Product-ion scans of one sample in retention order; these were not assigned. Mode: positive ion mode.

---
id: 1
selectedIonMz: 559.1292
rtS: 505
mz: [559.1285, 557.4023, 357.0681, 355.0720, 311.2972, 301.0619, 299.0717, 287.0084, 286.0059, 225.0459, 223.0597]
relInt: [1000, 62, 69, 33, 40, 42, 36, 35, 40, 46, 42]

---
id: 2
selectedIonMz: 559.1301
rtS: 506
mz: [559.1311, 557.3971, 357.0646, 301.0594, 299.0610, 287.0062, 285.0120, 227.0385, 225.0457, 223.0576, 73.0482]
relInt: [1000, 89, 66, 45, 48, 32, 35, 53, 42, 35, 29]

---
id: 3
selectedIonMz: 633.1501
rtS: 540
mz: [633.1495, 373.0955, 361.0255, 359.0649, 357.0696, 356.0689, 355.0760, 301.0588, 300.0618, 225.0600, 223.0663]
relInt: [1000, 27, 49, 27, 56, 56, 48, 38, 33, 59, 37]

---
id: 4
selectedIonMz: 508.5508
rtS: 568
mz: [508.5493, 466.5366, 284.3267, 284.2988]
relInt: [1000, 33, 28, 35]

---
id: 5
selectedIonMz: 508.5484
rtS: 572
mz: [508.5467, 467.5391, 466.5377, 312.3285, 284.2927, 256.2997]
relInt: [1000, 24, 48, 23, 40, 21]

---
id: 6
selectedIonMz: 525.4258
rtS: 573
mz: [525.4249, 523.6009, 522.5984, 511.4030, 510.4169, 509.3989, 508.4197, 507.4170, 271.1285]
relInt: [1000, 516, 879, 55, 98, 212, 245, 818, 124]

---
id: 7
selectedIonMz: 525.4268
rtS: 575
mz: [525.4263, 523.6032, 522.5975, 510.3965, 509.4006, 508.4193, 507.4158, 440.3258, 439.3193, 190.8962, 184.8892, 171.0133, 137.0057]
relInt: [1000, 388, 952, 98, 163, 275, 771, 52, 66, 51, 69, 52, 53]

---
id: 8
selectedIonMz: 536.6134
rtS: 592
mz: [536.6134, 534.5961, 299.3050, 282.2798]
relInt: [1000, 56, 38, 101]

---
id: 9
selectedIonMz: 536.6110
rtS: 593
mz: [536.6120, 534.5967, 282.2771, 256.2653]
relInt: [1000, 55, 114, 39]

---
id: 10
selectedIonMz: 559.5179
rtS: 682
mz: [559.5160, 557.3856]
relInt: [1000, 28]

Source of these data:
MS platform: impact
Run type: blank
Title: SEED Grants - IBD Fecal
